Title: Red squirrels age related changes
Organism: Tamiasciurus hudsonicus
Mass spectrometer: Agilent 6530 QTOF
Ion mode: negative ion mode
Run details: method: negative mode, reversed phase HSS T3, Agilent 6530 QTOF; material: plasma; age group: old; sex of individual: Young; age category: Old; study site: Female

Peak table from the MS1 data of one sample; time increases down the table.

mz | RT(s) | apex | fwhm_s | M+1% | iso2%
491.346 | 1345 | 1.4e3 | 5 | - | -
652.293 | 1345 | 7.9e3 | 4 | 42 | 15
696.304 | 1345 | 2.8e3 | 5 | - | -
832.515 | 1345 | 2.7e3 | 6 | - | -
129.936 | 1345 | 2.2e3 | 7 | - | -
714.277 | 1345 | 1.8e3 | 5 | 49 | -
350.268 | 1345 | 1.3e3 | 3 | - | -
528.307 | 1346 | 3.0e3 | 3 | - | -
906.585 | 1346 | 2.2e3 | 4 | 70 | -
421.204 | 1346 | 2.1e3 | 3 | - | -
585.488 | 1346 | 1.7e3 | 5 | 42 | -
281.247 | 1346 | 1.4e3 | 5 | - | -
546.287 | 1347 | 7.5e3 | 2 | - | -
946.671 | 1347 | 3.9e3 | 3 | 55 | 24
957.599 | 1347 | 2.3e3 | 3 | - | -
833.521 | 1347 | 1.6e3 | 7 | 39 | -
760.548 | 1347 | 1.5e3 | 3 | - | -
468.341 | 1347 | 1.4e3 | 7 | - | -
379.275 | 1347 | 4.1e3 | 19 | - | -
447.310 | 1347 | 3.6e3 | 9 | 31 | -
987.645 | 1347 | 2.7e3 | 3 | 60 | -
692.294 | 1347 | 1.8e3 | 7 | - | -
536.252 | 1347 | 1.7e3 | 4 | - | -
770.310 | 1347 | 1.7e3 | 6 | - | -
119.909 | 1347 | 1.3e3 | 11 | - | -
448.311 | 1347 | 1.2e3 | 4 | - | -
792.575 | 1348 | 2.7e3 | 3 | - | -
248.961 | 1348 | 2.0e3 | 16 | - | -
365.258 | 1348 | 1.8e3 | 4 | - | -
412.160 | 1348 | 1.7e3 | 3 | - | -
297.243 | 1348 | 7.6e3 | 4 | 20 | -
339.215 | 1348 | 5.9e3 | 3 | - | -
593.358 | 1348 | 5.0e3 | 3 | - | -
467.333 | 1348 | 4.9e3 | 12 | - | -
504.309 | 1348 | 2.3e3 | 2 | - | -
451.327 | 1348 | 2.2e3 | 4 | - | -
453.329 | 1348 | 1.8e3 | 3 | - | -
457.290 | 1349 | 2.0e3 | 5 | 30 | -
263.199 | 1349 | 1.7e3 | 3 | - | -
329.184 | 1349 | 1.6e3 | 2 | - | -
505.328 | 1349 | 1.2e3 | 2 | - | -
375.133 | 1349 | 4.8e3 | 4 | 22 | -
748.548 | 1349 | 3.8e3 | 3 | 51 | -
357.151 | 1349 | 3.2e3 | 3 | - | -
367.105 | 1349 | 1.8e3 | 2 | - | -
344.280 | 1349 | 1.5e3 | 3 | - | -
816.538 | 1349 | 1.5e3 | 3 | - | -
355.072 | 1349 | 1.3e3 | 3 | - | -
443.123 | 1349 | 1.2e3 | 3 | - | -
524.338 | 1350 | 6.5e3 | 3 | 38 | -
356.131 | 1350 | 5.8e3 | 4 | - | -
582.358 | 1350 | 5.2e3 | 2 | 48 | -
559.476 | 1350 | 4.8e3 | 4 | 51 | 23
363.176 | 1350 | 4.4e3 | 3 | 22 | -
285.164 | 1350 | 4.4e3 | 3 | - | -
313.168 | 1350 | 2.8e3 | 5 | - | -
606.337 | 1350 | 2.4e3 | 3 | - | -
365.105 | 1350 | 2.3e3 | 3 | - | -
607.351 | 1350 | 2.3e3 | 3 | - | -
739.540 | 1350 | 2.2e3 | 2 | 64 | -
596.339 | 1350 | 2.0e3 | 3 | 50 | -
650.402 | 1350 | 2.0e3 | 3 | - | -
431.172 | 1350 | 1.9e3 | 5 | - | -
334.251 | 1350 | 1.8e3 | 3 | - | -
608.334 | 1350 | 1.7e3 | 4 | - | -
287.158 | 1350 | 1.6e3 | 3 | - | -
514.309 | 1350 | 1.6e3 | 3 | - | -
405.297 | 1350 | 1.3e3 | 3 | - | -
436.284 | 1350 | 7.3e3 | 3 | - | -
736.548 | 1350 | 6.6e3 | 3 | 38 | -
573.491 | 1350 | 6.3e3 | 4 | 43 | -
353.200 | 1350 | 3.5e3 | 5 | - | -
887.558 | 1350 | 2.5e3 | 14 | - | -
342.152 | 1350 | 2.1e3 | 3 | - | -
414.138 | 1350 | 1.8e3 | 3 | - | -
680.379 | 1350 | 1.2e3 | 3 | - | -
439.341 | 1351 | 7.6e3 | 6 | 29 | -
581.476 | 1351 | 6.7e3 | 2 | 44 | -
528.310 | 1351 | 2.5e3 | 2 | - | -
804.535 | 1351 | 2.2e3 | 2 | 50 | -
363.250 | 1351 | 6.6e3 | 3 | 21 | -
612.307 | 1351 | 4.5e3 | 4 | - | -
690.325 | 1351 | 3.9e3 | 3 | 36 | -
640.295 | 1351 | 3.6e3 | 3 | 39 | -
494.326 | 1351 | 3.2e3 | 4 | - | -
851.617 | 1351 | 3.0e3 | 2 | - | -
820.519 | 1351 | 2.5e3 | 3 | 61 | -
614.307 | 1351 | 1.8e3 | 2 | - | -
975.644 | 1351 | 1.6e3 | 2 | - | -
758.310 | 1351 | 1.2e3 | 4 | - | -
146.924 | 1351 | 1.2e3 | 15 | - | -
405.304 | 1352 | 1.7e3 | 4 | - | -
425.149 | 1352 | 4.1e3 | 3 | - | -
406.147 | 1352 | 4.0e3 | 5 | - | -
403.309 | 1352 | 3.6e3 | 3 | - | -
413.329 | 1352 | 3.4e3 | 3 | - | -
854.554 | 1352 | 2.3e3 | 3 | - | -
660.358 | 1353 | 6.0e3 | 4 | 42 | -
650.334 | 1353 | 2.7e3 | 4 | - | -
392.167 | 1353 | 2.2e3 | 7 | - | -
417.122 | 1353 | 1.5e3 | 7 | - | -
758.569 | 1353 | 3.4e3 | 3 | - | -
960.572 | 1353 | 1.7e3 | 4 | - | -
326.271 | 1353 | 1.5e3 | 5 | - | -
441.322 | 1354 | 4.0e3 | 4 | - | -
459.308 | 1354 | 3.9e3 | 4 | 31 | -
431.157 | 1354 | 3.1e3 | 4 | - | -
692.412 | 1354 | 2.7e3 | 7 | 71 | -
489.325 | 1354 | 2.2e3 | 8 | 45 | -
750.379 | 1354 | 1.8e3 | 4 | - | -
812.577 | 1354 | 1.7e3 | 5 | - | -
703.370 | 1354 | 1.7e3 | 5 | - | -
798.558 | 1354 | 1.6e3 | 5 | 59 | -
444.135 | 1354 | 1.6e3 | 4 | - | -
730.417 | 1354 | 1.6e3 | 2 | 52 | -
748.377 | 1354 | 1.4e3 | 4 | - | -
621.429 | 1354 | 1.3e3 | 7 | - | -
976.611 | 1354 | 1.3e3 | 3 | - | -
134.894 | 1354 | 8.0e3 | 5 | 13 | 40
871.612 | 1354 | 7.6e3 | 4 | 63 | 27
442.055 | 1354 | 7.1e3 | 3 | - | -
449.326 | 1354 | 6.6e3 | 12 | 32 | -
193.857 | 1354 | 6.4e3 | 3 | - | -
654.360 | 1354 | 6.2e3 | 3 | - | -
437.325 | 1354 | 6.1e3 | 4 | - | -
403.161 | 1354 | 5.1e3 | 4 | 26 | 45
664.418 | 1354 | 4.4e3 | 3 | 37 | -
635.386 | 1354 | 4.3e3 | 7 | - | -
438.312 | 1354 | 3.8e3 | 4 | - | -
132.931 | 1354 | 3.8e3 | 5 | - | -
115.920 | 1354 | 3.1e3 | 9 | - | -
422.141 | 1354 | 3.1e3 | 4 | - | -
128.949 | 1354 | 3.0e3 | 10 | - | -
299.253 | 1354 | 2.3e3 | 3 | - | -
412.113 | 1354 | 2.1e3 | 4 | - | -
435.310 | 1354 | 2.0e3 | 18 | - | -
403.091 | 1354 | 1.9e3 | 5 | - | -
384.245 | 1354 | 1.8e3 | 5 | - | -
390.304 | 1354 | 1.6e3 | 3 | - | -
276.172 | 1354 | 1.5e3 | 5 | - | -
432.153 | 1354 | 1.5e3 | 4 | - | -
325.269 | 1354 | 1.4e3 | 5 | - | -
474.319 | 1354 | 1.3e3 | 6 | - | -
772.543 | 1354 | 1.3e3 | 4 | - | -
376.145 | 1354 | 1.2e3 | 3 | - | -
191.860 | 1355 | 7.8e3 | 3 | - | -
945.615 | 1355 | 7.4e3 | 3 | 56 | 25
265.217 | 1355 | 6.6e3 | 3 | 19 | -
939.599 | 1355 | 6.4e3 | 3 | 60 | 27
353.202 | 1355 | 6.3e3 | 5 | - | -
713.401 | 1355 | 5.7e3 | 4 | 48 | -
457.283 | 1355 | 5.1e3 | 5 | 26 | -
914.608 | 1355 | 4.7e3 | 5 | 75 | 33
887.572 | 1355 | 4.6e3 | 4 | 44 | -
655.363 | 1355 | 4.4e3 | 3 | 36 | -
394.125 | 1355 | 4.2e3 | 2 | 33 | -
275.169 | 1355 | 4.2e3 | 4 | - | -
293.179 | 1355 | 3.8e3 | 4 | 21 | -
676.358 | 1355 | 3.2e3 | 4 | - | -
957.576 | 1355 | 3.1e3 | 4 | 78 | 77
155.865 | 1355 | 3.0e3 | 4 | - | -
215.032 | 1355 | 3.0e3 | 3 | - | -
677.357 | 1355 | 2.8e3 | 4 | - | -
375.149 | 1355 | 2.8e3 | 5 | - | -
649.340 | 1355 | 2.7e3 | 5 | - | -
98.940 | 1355 | 2.7e3 | 5 | - | -
338.269 | 1355 | 2.6e3 | 2 | - | -
405.090 | 1355 | 2.4e3 | 6 | - | -
461.321 | 1355 | 2.4e3 | 8 | - | -
918.605 | 1355 | 2.3e3 | 4 | 63 | -
195.852 | 1355 | 2.3e3 | 3 | - | -
481.181 | 1355 | 2.3e3 | 7 | - | -
197.808 | 1355 | 2.2e3 | 2 | - | -
487.319 | 1355 | 2.1e3 | 7 | - | -
734.359 | 1355 | 2.1e3 | 3 | - | -
110.976 | 1355 | 2.1e3 | 4 | - | -
464.297 | 1355 | 2.0e3 | 5 | - | -
678.354 | 1355 | 2.0e3 | 3 | - | -
938.581 | 1355 | 2.0e3 | 3 | - | -
445.133 | 1355 | 1.9e3 | 4 | - | -
455.336 | 1355 | 1.7e3 | 6 | - | -
114.934 | 1355 | 1.6e3 | 4 | - | -
708.395 | 1355 | 1.6e3 | 4 | - | -
354.199 | 1355 | 1.4e3 | 7 | - | -
494.108 | 1355 | 1.4e3 | 3 | - | -
160.841 | 1355 | 1.3e3 | 3 | - | -
365.244 | 1355 | 1.3e3 | 4 | - | -
725.366 | 1355 | 1.3e3 | 6 | - | -
773.533 | 1355 | 1.2e3 | 3 | - | -
701.475 | 1355 | 1.2e3 | 6 | - | -
153.868 | 1355 | 4.1e3 | 4 | - | -
297.243 | 1355 | 4.1e3 | 4 | - | -
445.292 | 1355 | 3.7e3 | 5 | 39 | -
464.152 | 1355 | 3.5e3 | 6 | 45 | -
697.367 | 1355 | 2.7e3 | 5 | 50 | -
648.347 | 1355 | 2.0e3 | 4 | - | -
195.810 | 1355 | 2.0e3 | 3 | - | -
612.479 | 1355 | 1.7e3 | 4 | - | -
686.387 | 1355 | 1.6e3 | 5 | - | -
442.132 | 1355 | 1.5e3 | 4 | - | -
